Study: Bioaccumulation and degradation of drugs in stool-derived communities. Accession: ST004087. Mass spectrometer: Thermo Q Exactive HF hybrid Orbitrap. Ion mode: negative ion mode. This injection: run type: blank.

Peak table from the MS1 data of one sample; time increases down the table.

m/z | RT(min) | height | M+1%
124.983 | 2.09 | 2.4e4 | -
399.010 | 2.09 | 2.2e4 | -
124.885 | 2.09 | 2.2e4 | -
196.894 | 2.09 | 6.1e4 | -
307.856 | 2.09 | 2.5e4 | -
365.007 | 2.09 | 2.4e4 | -
165.022 | 2.10 | 1.3e5 | -
223.000 | 2.10 | 3.1e4 | -
145.086 | 2.10 | 2.9e4 | -
154.996 | 2.10 | 2.5e4 | -
173.081 | 2.10 | 2.4e4 | -
190.993 | 2.10 | 2.2e4 | -
159.029 | 2.10 | 7.2e4 | -
190.978 | 2.10 | 4.0e4 | -
386.873 | 2.10 | 2.7e4 | -
104.025 | 2.10 | 2.4e4 | -
401.042 | 2.10 | 2.3e4 | -
330.807 | 2.11 | 7.9e4 | -
186.933 | 2.11 | 2.4e4 | -
190.881 | 2.11 | 3.5e4 | -
217.013 | 2.11 | 3.4e4 | -
303.008 | 2.11 | 3.2e4 | -
271.001 | 2.11 | 2.6e4 | -
242.852 | 2.11 | 2.5e4 | -
375.845 | 2.12 | 5.5e4 | -
68.996 | 2.12 | 2.3e4 | -
419.033 | 2.12 | 2.3e4 | -
92.919 | 2.12 | 7.9e4 | -
342.877 | 2.12 | 4.5e4 | -
184.876 | 2.12 | 2.8e4 | -
332.849 | 2.12 | 2.5e4 | -
369.019 | 2.12 | 2.4e4 | -
335.014 | 2.12 | 2.1e4 | -
186.865 | 2.13 | 4.0e4 | -
221.082 | 2.13 | 3.0e4 | -
288.947 | 2.13 | 2.9e4 | -
272.883 | 2.14 | 5.3e4 | -
274.996 | 2.14 | 2.7e4 | -
424.797 | 2.14 | 2.5e4 | -
143.034 | 2.14 | 2.4e4 | -
403.021 | 2.14 | 2.4e4 | -
118.040 | 2.14 | 2.2e4 | -
122.975 | 2.14 | 3.6e4 | -
286.996 | 2.14 | 2.7e4 | -
274.890 | 2.14 | 4.5e4 | -
279.857 | 2.14 | 4.4e4 | -
218.963 | 2.14 | 4.3e4 | -
189.018 | 2.14 | 3.1e4 | -
98.906 | 2.14 | 2.7e4 | -
248.887 | 2.15 | 1.1e5 | -
286.951 | 2.15 | 1.1e5 | -
137.986 | 2.15 | 6.1e4 | -
159.085 | 2.15 | 2.7e4 | -
231.866 | 2.15 | 2.3e4 | -
427.041 | 2.15 | 2.3e4 | -
164.796 | 2.15 | 2.2e4 | -
146.965 | 2.15 | 2.5e5 | -
376.813 | 2.15 | 1.4e5 | 18
247.082 | 2.15 | 5.4e4 | -
316.875 | 2.15 | 5.2e4 | -
210.969 | 2.15 | 4.8e4 | -
275.880 | 2.15 | 3.0e4 | -
109.029 | 2.15 | 2.9e4 | -
157.025 | 2.15 | 2.8e4 | -
134.914 | 2.15 | 2.8e4 | -
94.916 | 2.15 | 2.8e4 | -
135.006 | 2.15 | 2.7e4 | -
413.026 | 2.15 | 2.6e4 | -
251.015 | 2.15 | 2.5e4 | -
400.792 | 2.15 | 2.4e4 | -
269.042 | 2.15 | 2.4e4 | -
86.024 | 2.15 | 2.2e4 | -
289.886 | 2.15 | 2.1e4 | -
182.896 | 2.16 | 2.1e5 | -
273.891 | 2.16 | 8.9e4 | -
210.931 | 2.16 | 7.2e4 | -
250.884 | 2.16 | 4.1e4 | -
164.956 | 2.16 | 3.9e4 | -
153.899 | 2.16 | 3.5e4 | -
190.932 | 2.16 | 3.3e4 | -
188.941 | 2.16 | 3.2e4 | -
386.873 | 2.16 | 2.9e4 | -
233.936 | 2.16 | 2.8e4 | -
116.920 | 2.16 | 2.7e4 | -
289.937 | 2.16 | 2.7e4 | -
119.024 | 2.16 | 2.6e4 | -
256.921 | 2.16 | 2.5e4 | -
233.104 | 2.16 | 2.3e4 | -
257.919 | 2.16 | 2.2e4 | -
92.025 | 2.16 | 2.2e4 | -
181.899 | 2.16 | 2.2e4 | -
232.879 | 2.17 | 5.4e4 | -
215.033 | 2.17 | 3.7e4 | -
332.805 | 2.17 | 3.3e4 | -
192.932 | 2.17 | 3.2e4 | -
118.930 | 2.17 | 3.1e4 | -
137.990 | 2.17 | 2.2e4 | -
208.934 | 2.17 | 1.5e5 | -
142.981 | 2.17 | 5.3e4 | -
262.854 | 2.17 | 4.3e4 | -
